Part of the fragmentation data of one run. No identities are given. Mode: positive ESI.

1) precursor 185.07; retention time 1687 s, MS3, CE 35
84.630; 2.69%
85.744; 10.09%
112.812; 4.77%
124.393; 12.55%
125.099; 25.44%
142.344; 29.32%
142.972; 100.00%
157.236; 5.19%
166.981; 50.34%

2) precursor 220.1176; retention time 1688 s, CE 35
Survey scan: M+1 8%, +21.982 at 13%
89.956; 19.91%
115.880; 2.94%
174.057; 3.92%
184.035; 25.37%
202.009; 100.00%

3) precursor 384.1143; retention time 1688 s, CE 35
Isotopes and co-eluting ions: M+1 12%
252.154; 100.00%
318.292; 2.22%

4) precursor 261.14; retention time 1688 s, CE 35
243.078; 100.00%

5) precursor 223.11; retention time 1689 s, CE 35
119.935; 100.00%
176.948; 2.09%
204.921; 2.87%
205.900; 2.53%

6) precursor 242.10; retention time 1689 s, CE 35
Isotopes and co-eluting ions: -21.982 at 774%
111.980; 19.25%
152.970; 31.54%
171.075; 2.72%
194.227; 2.17%
196.079; 5.39%
200.828; 2.50%
224.151; 100.00%

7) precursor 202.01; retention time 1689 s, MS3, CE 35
97.876; 3.27%
99.928; 2.33%
115.938; 15.38%
123.985; 2.69%
142.002; 10.96%
156.134; 4.11%
166.141; 2.91%
174.130; 13.01%
184.018; 100.00%

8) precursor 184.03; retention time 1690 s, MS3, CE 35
72.886; 2.09%
124.011; 24.08%
141.926; 100.00%
156.159; 21.66%
166.100; 25.83%

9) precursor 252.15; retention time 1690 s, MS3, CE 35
135.977; 12.40%
162.102; 16.87%
188.004; 3.65%
191.955; 7.67%
206.079; 40.43%
234.155; 100.00%

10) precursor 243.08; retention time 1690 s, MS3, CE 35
132.094; 11.21%
197.064; 100.00%
225.036; 66.06%

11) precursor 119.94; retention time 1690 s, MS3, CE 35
72.986; 100.00%

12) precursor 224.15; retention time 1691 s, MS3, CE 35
124.850; 8.72%
168.082; 10.77%
193.968; 100.00%

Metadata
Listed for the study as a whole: food metagenome, blank sample
MS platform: LTQ-FT (Thermo Fisher Scientific)
Sample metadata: food: Pork sausage Vienna; organism: food metagenome
Dataset: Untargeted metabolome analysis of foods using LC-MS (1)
